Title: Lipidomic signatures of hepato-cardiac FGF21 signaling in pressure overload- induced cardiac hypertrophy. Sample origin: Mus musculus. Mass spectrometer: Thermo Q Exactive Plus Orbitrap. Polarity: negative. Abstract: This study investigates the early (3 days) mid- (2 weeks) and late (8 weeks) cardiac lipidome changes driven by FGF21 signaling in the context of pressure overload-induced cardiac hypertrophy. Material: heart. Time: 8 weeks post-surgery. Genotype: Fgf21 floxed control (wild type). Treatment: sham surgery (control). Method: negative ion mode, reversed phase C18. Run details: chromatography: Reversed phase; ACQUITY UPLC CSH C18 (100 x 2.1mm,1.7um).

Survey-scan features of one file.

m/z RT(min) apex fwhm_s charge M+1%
180.8584 0.51 2.9e6 7 - -
177.8589 0.51 2.0e6 7 - -
178.8577 0.51 2.0e6 7 - -
174.8598 0.51 1.8e6 7 - -
212.8486 0.51 1.8e6 7 - -
234.8195 0.51 1.5e6 10 - -
179.8590 0.51 1.2e6 7 - -
209.8490 0.51 1.2e6 7 - -
182.8604 0.51 1.1e6 7 - -
206.8499 0.51 9.8e5 7 - -
182.8555 0.51 9.6e5 7 - -
214.8506 0.51 6.7e5 9 - -
208.8482 0.51 6.4e5 9 - -
180.8551 0.51 6.4e5 7 - -
211.8492 0.51 6.3e5 9 - -
150.8883 0.51 6.3e5 18 - -
179.8560 0.51 6.1e5 7 - -
214.8457 0.51 5.7e5 9 - -
170.8321 0.51 4.8e5 11 - -
180.9721 0.55 5.0e5 7 - -
164.8943 0.58 6.4e5 8 - -
204.9396 0.58 5.4e5 14 - -
162.8922 0.61 1.8e6 40 - -
160.8915 0.61 1.3e6 23 - -
159.8926 0.61 1.2e6 30 - -
190.8874 0.61 1.2e6 35 - -
156.8936 0.61 1.1e6 22 - -
188.8866 0.61 8.5e5 8 - -
161.8928 0.61 7.1e5 16 - -
158.8919 0.61 7.0e5 13 - -
189.8880 0.61 5.3e5 10 - -
158.9772 0.65 4.0e6 9 1 4
158.9744 0.65 3.7e6 13 1 4
242.9057 0.65 1.9e6 41 - -
272.9592 0.65 1.2e6 6 1 24
184.8887 0.65 8.4e5 12 - -
187.8878 0.65 8.4e5 12 - -
161.8844 0.65 8.2e5 13 - -
159.9781 0.65 6.0e5 9 1 15
222.8777 0.65 5.8e5 38 - -
